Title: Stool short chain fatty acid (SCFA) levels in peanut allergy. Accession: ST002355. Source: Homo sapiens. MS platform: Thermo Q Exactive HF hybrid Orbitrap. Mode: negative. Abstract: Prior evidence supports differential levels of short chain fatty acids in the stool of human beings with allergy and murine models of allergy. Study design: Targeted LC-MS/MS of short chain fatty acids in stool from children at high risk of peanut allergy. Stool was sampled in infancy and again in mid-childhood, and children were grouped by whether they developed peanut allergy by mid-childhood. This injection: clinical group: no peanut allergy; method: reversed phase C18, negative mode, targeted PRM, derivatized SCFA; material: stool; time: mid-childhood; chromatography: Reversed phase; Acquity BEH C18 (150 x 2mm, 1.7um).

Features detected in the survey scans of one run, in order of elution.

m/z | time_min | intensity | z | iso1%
283.9544 | 5.85 | 6.3e3 | - | -
248.9000 | 5.85 | 5.9e3 | - | -
236.9121 | 5.86 | 7.4e3 | - | -
184.8967 | 5.86 | 6.6e3 | - | -
256.8897 | 5.86 | 6.4e3 | - | -
172.8314 | 5.86 | 5.9e3 | - | -
217.0128 | 5.86 | 5.4e3 | - | -
339.9087 | 5.86 | 1.3e4 | - | -
272.8992 | 5.86 | 9.2e3 | - | -
182.9767 | 5.86 | 7.8e3 | - | -
311.8522 | 5.86 | 5.5e3 | - | -
319.8879 | 5.87 | 5.8e3 | - | -
377.8442 | 5.87 | 5.6e3 | - | -
411.8552 | 5.88 | 6.0e3 | - | -
291.8749 | 5.88 | 5.7e3 | - | -
351.0952 | 5.88 | 5.5e3 | - | -
333.9384 | 5.88 | 5.5e3 | - | -
355.8939 | 5.88 | 5.5e3 | - | -
252.0991 | 5.88 | 9.6e3 | - | -
267.8872 | 5.88 | 6.9e3 | - | -
256.8220 | 5.88 | 5.5e3 | - | -
240.9028 | 5.89 | 5.7e3 | - | -
191.9311 | 5.89 | 7.0e3 | - | -
201.8017 | 5.89 | 5.9e3 | - | -
248.9188 | 5.90 | 6.5e3 | - | -
159.9383 | 5.90 | 5.8e3 | - | -
168.8356 | 5.90 | 1.4e4 | - | -
222.9156 | 5.90 | 6.3e3 | - | -
211.9923 | 5.90 | 5.7e3 | - | -
187.8731 | 5.91 | 2.0e4 | - | -
321.9119 | 5.92 | 7.6e3 | - | -
287.0888 | 5.92 | 5.5e3 | - | -
172.8296 | 5.92 | 1.3e4 | - | -
199.8046 | 5.93 | 2.4e4 | - | -
170.8326 | 5.93 | 2.4e4 | - | -
267.9090 | 5.93 | 1.1e4 | - | -
235.8636 | 5.93 | 1.1e4 | - | -
165.0550 | 5.93 | 8.4e3 | - | -
221.8423 | 5.93 | 8.3e3 | - | -
198.8849 | 5.93 | 5.8e3 | - | -
267.8483 | 5.94 | 2.7e4 | - | -
387.0952 | 5.94 | 5.4e3 | - | -
189.1319 | 5.94 | 2.4e4 | - | -
341.0893 | 5.94 | 1.5e4 | - | -
187.9413 | 5.94 | 1.0e4 | - | -
372.9027 | 5.94 | 6.9e3 | - | -
164.8354 | 5.96 | 7.2e3 | - | -
291.0738 | 5.96 | 6.2e3 | - | -
250.0471 | 5.96 | 6.2e3 | - | -
311.8522 | 5.96 | 5.4e3 | - | -
156.9150 | 5.96 | 7.1e3 | - | -
200.9973 | 5.97 | 2.9e4 | - | -
221.1043 | 5.97 | 7.4e3 | - | -
181.9466 | 5.97 | 6.0e3 | - | -
323.1000 | 5.97 | 5.5e3 | - | -
218.8536 | 5.97 | 6.2e3 | - | -
186.9138 | 5.97 | 6.4e3 | - | -
182.9880 | 5.98 | 5.4e3 | - | -
293.1259 | 5.98 | 1.3e4 | - | -
195.9066 | 5.98 | 6.4e3 | - | -
161.0024 | 6.00 | 5.4e3 | - | -
347.0848 | 6.00 | 1.1e4 | - | -
493.2690 | 6.00 | 9.7e3 | - | -
182.8961 | 6.00 | 6.5e3 | - | -
369.9061 | 6.00 | 5.5e3 | - | -
330.0947 | 6.00 | 2.8e4 | - | -
398.0822 | 6.00 | 8.9e3 | - | -
236.8779 | 6.00 | 6.7e3 | - | -
168.9232 | 6.01 | 5.5e3 | - | -
166.0138 | 6.02 | 2.9e4 | - | -
265.1309 | 6.02 | 2.6e4 | - | -
196.0693 | 6.02 | 2.0e4 | - | -
341.0045 | 6.02 | 6.1e3 | - | -
236.0676 | 6.02 | 5.8e3 | - | -
336.1681 | 6.02 | 1.1e4 | - | -
171.0193 | 6.03 | 6.3e3 | - | -
153.0161 | 6.04 | 6.6e3 | - | -
179.8917 | 6.04 | 5.4e3 | - | -
158.0815 | 6.05 | 7.8e3 | - | -
337.1159 | 6.05 | 5.8e3 | - | -
363.8699 | 6.06 | 5.6e3 | - | -
322.1524 | 6.06 | 8.1e3 | - | -
240.9941 | 6.06 | 8.1e3 | - | -
230.8999 | 6.06 | 6.2e3 | - | -
169.0499 | 6.06 | 6.2e3 | - | -
363.0292 | 6.06 | 6.1e3 | - | -
156.9245 | 6.06 | 5.6e3 | - | -
304.9176 | 6.07 | 1.1e4 | - | -
207.9841 | 6.07 | 9.3e3 | - | -
180.8124 | 6.07 | 5.4e3 | - | -
334.0661 | 6.08 | 1.2e4 | - | -
184.9178 | 6.08 | 5.8e3 | - | -
181.9466 | 6.08 | 5.4e3 | - | -
291.0739 | 6.08 | 1.2e4 | - | -
153.9960 | 6.08 | 9.4e3 | - | -
362.1840 | 6.08 | 6.1e3 | - | -
185.0273 | 6.08 | 6.1e3 | - | -
172.8314 | 6.08 | 5.6e3 | - | -
317.8307 | 6.08 | 8.2e3 | - | -
318.8753 | 6.08 | 5.6e3 | - | -
242.9897 | 6.08 | 5.6e3 | - | -
182.8961 | 6.08 | 5.5e3 | - | -
160.9147 | 6.08 | 5.5e3 | - | -
196.9215 | 6.09 | 1.7e4 | - | -
277.0945 | 6.09 | 7.9e3 | - | -
345.8646 | 6.09 | 5.8e3 | - | -
222.9060 | 6.09 | 5.4e3 | - | -
307.1052 | 6.11 | 1.3e4 | - | -
411.8553 | 6.11 | 6.0e3 | - | -
261.1346 | 6.12 | 1.4e4 | - | -
389.1240 | 6.12 | 1.0e4 | - | -
313.0320 | 6.12 | 7.3e3 | - | -
333.8987 | 6.12 | 9.7e3 | - | -
202.9180 | 6.12 | 6.1e3 | - | -
155.0171 | 6.12 | 6.1e3 | - | -
273.9236 | 6.12 | 5.7e3 | - | -
210.9833 | 6.13 | 6.5e3 | - | -
195.9066 | 6.14 | 5.9e3 | - | -
156.9245 | 6.14 | 5.4e3 | - | -
191.1445 | 6.15 | 7.6e3 | - | -
348.0606 | 6.15 | 1.9e4 | - | -
177.8442 | 6.16 | 7.7e3 | - | -
287.9130 | 6.16 | 6.8e3 | - | -
184.9178 | 6.16 | 5.8e3 | - | -
288.9008 | 6.16 | 5.6e3 | - | -
419.0130 | 6.16 | 1.8e4 | - | -
263.1502 | 6.16 | 1.3e4 | - | -
370.8869 | 6.16 | 6.7e3 | - | -
311.8522 | 6.16 | 6.1e3 | - | -
407.2054 | 6.16 | 5.9e3 | - | -
421.0107 | 6.17 | 1.4e4 | - | -
241.1022 | 6.17 | 1.1e4 | - | -
161.9129 | 6.17 | 7.8e3 | - | -
193.9263 | 6.17 | 7.5e3 | - | -
355.8623 | 6.17 | 6.6e3 | - | -
196.0693 | 6.18 | 1.3e4 | - | -
195.0601 | 6.18 | 8.3e3 | - | -
276.9918 | 6.18 | 6.6e3 | - | -
168.9887 | 6.18 | 2.7e4 | - | -
346.1240 | 6.18 | 1.1e4 | - | -
250.0471 | 6.18 | 9.0e3 | - | -
362.1476 | 6.20 | 6.1e3 | - | -
333.0845 | 6.20 | 1.0e4 | - | -
235.8619 | 6.20 | 2.0e4 | - | -
207.8777 | 6.20 | 9.5e3 | - | -
169.0498 | 6.20 | 6.3e3 | - | -
311.0823 | 6.21 | 7.5e3 | - | -
238.0832 | 6.21 | 7.2e3 | - | -
174.9981 | 6.21 | 8.1e3 | - | -
255.8819 | 6.22 | 5.4e3 | - | -
203.8441 | 6.22 | 1.7e4 | - | -
249.9639 | 6.22 | 7.8e3 | - | -
173.8285 | 6.23 | 3.0e4 | - | -
194.8553 | 6.23 | 6.8e3 | - | -
174.9144 | 6.23 | 8.9e3 | - | -
363.0292 | 6.23 | 6.1e3 | - | -
305.0895 | 6.24 | 1.5e4 | - | -
362.8761 | 6.25 | 1.1e4 | - | -
366.1786 | 6.25 | 5.7e3 | - | -
355.9569 | 6.26 | 2.3e4 | - | -
342.8251 | 6.26 | 1.2e4 | - | -
440.1318 | 6.26 | 6.5e3 | - | -
353.9591 | 6.26 | 3.0e4 | - | -
325.0559 | 6.26 | 7.7e3 | - | -
248.9188 | 6.26 | 5.5e3 | - | -
236.7588 | 6.26 | 5.4e3 | - | -
320.0640 | 6.27 | 1.4e4 | - | -
322.1524 | 6.27 | 1.4e4 | - | -
274.9964 | 6.27 | 5.6e3 | - | -
336.1682 | 6.27 | 1.1e4 | - | -
233.9109 | 6.27 | 5.4e3 | - | -
302.0785 | 6.28 | 5.7e3 | - | -
282.1290 | 6.28 | 5.8e3 | - | -
296.0890 | 6.29 | 1.1e4 | - | -
322.1153 | 6.29 | 8.2e3 | - | -
184.8948 | 6.29 | 8.1e3 | - | -
291.1102 | 6.29 | 1.5e4 | - | -
327.8596 | 6.29 | 5.9e3 | - | -
256.9553 | 6.29 | 5.4e3 | - | -
347.1373 | 6.30 | 2.1e4 | - | -
334.0816 | 6.30 | 1.0e4 | - | -
352.1292 | 6.30 | 8.5e3 | - | -
222.8991 | 6.30 | 6.7e3 | - | -
381.0325 | 6.30 | 5.4e3 | - | -
320.1183 | 6.30 | 2.2e4 | - | -
206.0569 | 6.30 | 1.5e4 | - | -
298.1047 | 6.30 | 1.2e4 | - | -
350.0746 | 6.30 | 6.6e3 | - | -
283.1354 | 6.30 | 6.3e3 | - | -
332.9224 | 6.31 | 5.7e3 | - | -
235.9906 | 6.32 | 1.9e4 | - | -
227.9981 | 6.32 | 5.9e3 | - | -
235.0200 | 6.32 | 5.8e3 | - | -
362.1840 | 6.32 | 8.8e3 | - | -
374.1475 | 6.32 | 8.0e3 | - | -
231.8713 | 6.32 | 5.8e3 | - | -
222.9156 | 6.33 | 5.4e3 | - | -
157.0862 | 6.33 | 7.1e3 | - | -
163.0393 | 6.33 | 6.1e3 | - | -
282.0735 | 6.34 | 1.9e4 | - | -
442.8946 | 6.34 | 7.4e3 | - | -
152.9776 | 6.35 | 7.6e3 | - | -
196.9407 | 6.35 | 6.1e3 | - | -
287.0888 | 6.36 | 6.1e3 | - | -
170.8702 | 6.37 | 5.7e3 | - | -
160.9820 | 6.37 | 5.7e3 | - | -
265.8902 | 6.39 | 1.7e4 | - | -
252.0264 | 6.39 | 6.2e3 | - | -
218.8536 | 6.40 | 5.6e3 | - | -
334.9976 | 6.41 | 7.3e3 | - | -
195.9242 | 6.41 | 5.8e3 | - | -
164.8354 | 6.41 | 6.3e3 | - | -
248.9000 | 6.41 | 5.9e3 | - | -
191.1445 | 6.41 | 1.1e4 | - | -
331.0818 | 6.41 | 1.0e4 | - | -
190.9469 | 6.41 | 6.0e3 | - | -
217.0127 | 6.42 | 5.4e3 | - | -
362.1476 | 6.42 | 7.3e3 | - | -
174.9964 | 6.43 | 9.5e3 | - | -
323.9096 | 6.43 | 5.5e3 | - | -
273.9237 | 6.44 | 6.8e3 | - | -
252.9942 | 6.45 | 6.8e3 | - | -
161.0024 | 6.45 | 5.4e3 | - | -
371.1213 | 6.45 | 5.5e3 | - | -
292.9092 | 6.46 | 9.1e3 | - | -
327.0586 | 6.47 | 3.3e4 | - | -
360.9538 | 6.47 | 2.7e4 | - | -
362.9515 | 6.47 | 2.0e4 | - | -
332.0505 | 6.47 | 1.5e4 | - | -
220.0726 | 6.47 | 1.2e4 | - | -
325.1158 | 6.47 | 6.3e3 | - | -
253.0306 | 6.47 | 5.4e3 | - | -
300.0395 | 6.47 | 1.3e4 | - | -
207.8778 | 6.48 | 8.9e3 | - | -
376.9042 | 6.48 | 5.6e3 | - | -
234.9342 | 6.48 | 1.0e4 | - | -
160.9820 | 6.48 | 5.6e3 | - | -
293.8852 | 6.49 | 1.8e4 | - | -
174.9144 | 6.49 | 9.6e3 | - | -
298.8877 | 6.49 | 5.5e3 | - | -
184.8967 | 6.49 | 7.0e3 | - | -
318.8752 | 6.49 | 5.8e3 | - | -
302.9913 | 6.50 | 6.1e3 | - | -
181.0112 | 6.50 | 5.4e3 | - | -
194.8553 | 6.51 | 5.7e3 | - | -
252.0991 | 6.51 | 1.6e4 | - | -
174.9979 | 6.51 | 9.2e3 | - | -
154.8977 | 6.52 | 8.1e3 | - | -
243.0095 | 6.52 | 5.9e3 | - | -
344.1104 | 6.53 | 3.4e4 | 1 | 15
334.0817 | 6.53 | 2.5e4 | - | -
236.0677 | 6.53 | 9.5e3 | - | -
361.1008 | 6.53 | 7.5e3 | - | -
206.0569 | 6.53 | 3.0e4 | - | -
291.1103 | 6.53 | 1.8e4 | - | -
242.8748 | 6.53 | 5.6e3 | - | -
412.0981 | 6.54 | 5.7e3 | - | -
278.0786 | 6.54 | 8.2e3 | - | -
336.0787 | 6.54 | 7.6e3 | - | -
311.8522 | 6.54 | 5.8e3 | - | -
296.8906 | 6.55 | 8.4e3 | - | -
235.0200 | 6.56 | 5.8e3 | - | -
250.0835 | 6.56 | 1.1e4 | - | -
336.0414 | 6.56 | 9.6e3 | - | -
342.1311 | 6.56 | 6.3e3 | - | -
409.1371 | 6.57 | 3.3e4 | 1 | 20
235.9890 | 6.57 | 1.4e4 | - | -
218.8536 | 6.57 | 5.6e3 | - | -
235.9921 | 6.59 | 1.5e4 | - | -
374.0587 | 6.59 | 6.3e3 | - | -
352.0768 | 6.59 | 6.3e3 | - | -
216.9370 | 6.59 | 1.1e4 | - | -
239.0804 | 6.59 | 1.8e4 | - | -
338.9695 | 6.59 | 8.1e3 | - | -
159.8861 | 6.59 | 6.1e3 | - | -
383.0064 | 6.60 | 1.8e4 | - | -
337.1159 | 6.60 | 1.3e4 | - | -
356.0196 | 6.60 | 9.7e3 | - | -
181.9371 | 6.60 | 6.4e3 | - | -
235.8619 | 6.61 | 2.0e4 | - | -
271.0014 | 6.61 | 7.3e3 | - | -
159.1019 | 6.61 | 6.9e3 | - | -
242.0138 | 6.61 | 5.4e3 | - | -
314.8743 | 6.61 | 7.4e3 | - | -
168.9232 | 6.61 | 5.9e3 | - | -
155.0117 | 6.62 | 6.9e3 | - | -
177.8649 | 6.62 | 6.9e3 | - | -
190.9469 | 6.62 | 5.7e3 | - | -
348.0818 | 6.63 | 5.6e3 | - | -
225.0618 | 6.63 | 5.4e3 | - | -
211.0461 | 6.63 | 2.5e4 | - | -
289.9061 | 6.63 | 1.1e4 | - | -
291.9031 | 6.63 | 7.7e3 | - | -
214.0484 | 6.63 | 6.0e3 | - | -
299.9348 | 6.64 | 1.3e4 | - | -
252.0991 | 6.65 | 6.6e3 | - | -
287.0888 | 6.65 | 5.7e3 | - | -
313.0321 | 6.65 | 6.8e3 | - | -
201.0175 | 6.65 | 5.9e3 | - | -
211.9923 | 6.65 | 5.5e3 | - | -
302.0917 | 6.66 | 1.5e4 | - | -
329.1108 | 6.66 | 9.0e3 | - | -
179.8413 | 6.66 | 5.7e3 | - | -
422.2084 | 6.66 | 2.1e4 | - | -
424.2057 | 6.66 | 7.7e3 | - | -
402.1173 | 6.66 | 7.5e3 | - | -
449.2275 | 6.67 | 1.8e4 | - | -
226.8976 | 6.67 | 6.1e3 | - | -
332.9224 | 6.67 | 5.8e3 | - | -
198.8849 | 6.67 | 5.4e3 | - | -
160.9820 | 6.67 | 5.8e3 | - | -
270.0290 | 6.68 | 8.3e3 | - | -
473.1545 | 6.68 | 8.0e3 | - | -
280.0578 | 6.69 | 2.1e4 | - | -
382.0874 | 6.71 | 1.8e4 | - | -
185.0273 | 6.71 | 6.1e3 | - | -
386.0305 | 6.71 | 7.2e3 | - | -
207.9843 | 6.72 | 8.7e3 | - | -
220.0726 | 6.72 | 8.1e3 | - | -
320.9040 | 6.72 | 6.2e3 | - | -
243.0096 | 6.72 | 6.0e3 | - | -
413.0172 | 6.72 | 5.4e3 | - | -
238.0469 | 6.72 | 1.7e4 | - | -
181.0088 | 6.72 | 9.8e3 | - | -
235.8478 | 6.72 | 5.8e3 | - | -
158.0815 | 6.73 | 6.4e3 | - | -
236.0027 | 6.73 | 6.1e3 | - | -
249.0324 | 6.74 | 8.4e3 | - | -
265.9108 | 6.74 | 2.4e4 | - | -
328.1075 | 6.75 | 7.9e3 | - | -
364.1997 | 6.75 | 6.7e3 | - | -
355.1264 | 6.75 | 8.9e3 | - | -
154.0138 | 6.76 | 1.9e4 | - | -
341.0046 | 6.76 | 5.7e3 | - | -
319.1051 | 6.76 | 3.1e4 | 1 | 21
283.1324 | 6.76 | 1.9e4 | - | -
318.1057 | 6.77 | 1.6e4 | - | -
345.1247 | 6.77 | 1.4e4 | - | -
207.8779 | 6.77 | 8.4e3 | - | -
194.8553 | 6.77 | 5.8e3 | - | -
320.1028 | 6.77 | 5.6e3 | - | -
335.1002 | 6.78 | 7.1e3 | - | -
345.8646 | 6.78 | 5.7e3 | - | -
174.9980 | 6.78 | 9.7e3 | - | -
381.0195 | 6.78 | 7.6e3 | - | -
159.8861 | 6.78 | 5.4e3 | - | -
365.1107 | 6.79 | 2.9e4 | 1 | 17
487.1703 | 6.79 | 1.6e4 | - | -
175.0181 | 6.79 | 6.0e3 | - | -
235.8620 | 6.80 | 1.8e4 | - | -
360.1398 | 6.80 | 1.6e4 | - | -
174.9146 | 6.80 | 8.8e3 | - | -
166.9261 | 6.80 | 1.0e4 | - | -
357.1210 | 6.81 | 1.4e4 | - | -
218.9884 | 6.81 | 1.2e4 | - | -
272.0639 | 6.81 | 5.4e3 | - | -
282.0926 | 6.81 | 3.1e4 | 1 | 15
165.0298 | 6.81 | 1.3e4 | - | -
299.0828 | 6.81 | 7.5e3 | - | -
359.8716 | 6.81 | 6.2e3 | - | -
242.9898 | 6.82 | 7.4e3 | - | -
201.9058 | 6.82 | 1.6e4 | - | -
252.0627 | 6.82 | 1.4e4 | - | -
356.1371 | 6.82 | 8.2e3 | - | -
308.9165 | 6.83 | 8.8e3 | - | -
280.0943 | 6.83 | 5.9e3 | - | -
273.9236 | 6.83 | 6.7e3 | - | -
319.0025 | 6.83 | 6.5e3 | - | -
257.0256 | 6.84 | 1.1e4 | - | -
257.1397 | 6.84 | 7.6e3 | - | -
153.0161 | 6.84 | 6.4e3 | - | -
331.1192 | 6.84 | 1.0e4 | - | -
307.0026 | 6.84 | 8.8e3 | - | -
269.0452 | 6.84 | 8.4e3 | - | -
281.0057 | 6.84 | 7.5e3 | - | -
227.9981 | 6.84 | 6.7e3 | - | -
171.9463 | 6.84 | 5.6e3 | - | -
180.8125 | 6.85 | 8.8e3 | - | -
362.9415 | 6.85 | 8.4e3 | - | -
302.9913 | 6.85 | 8.2e3 | - | -
203.0134 | 6.85 | 8.1e3 | - | -
278.1150 | 6.85 | 7.6e3 | - | -
228.9028 | 6.85 | 9.5e3 | - | -
233.0044 | 6.85 | 9.4e3 | - | -
442.8947 | 6.85 | 7.9e3 | - | -
341.1266 | 6.85 | 7.4e3 | - | -
160.9148 | 6.85 | 7.2e3 | - | -
385.1696 | 6.86 | 2.3e4 | - | -
190.9468 | 6.86 | 1.0e4 | - | -
324.0840 | 6.86 | 6.9e3 | - | -
235.8614 | 6.86 | 2.0e4 | - | -
162.9981 | 6.86 | 1.6e4 | - | -
199.0019 | 6.86 | 1.1e4 | - | -
294.9536 | 6.87 | 2.5e4 | - | -
321.0317 | 6.87 | 2.4e4 | - | -
254.9898 | 6.87 | 1.6e4 | - | -
466.1931 | 6.88 | 3.1e4 | - | -
285.0006 | 6.88 | 2.7e4 | - | -
271.0213 | 6.88 | 2.1e4 | - | -
494.0019 | 6.88 | 1.9e4 | - | -
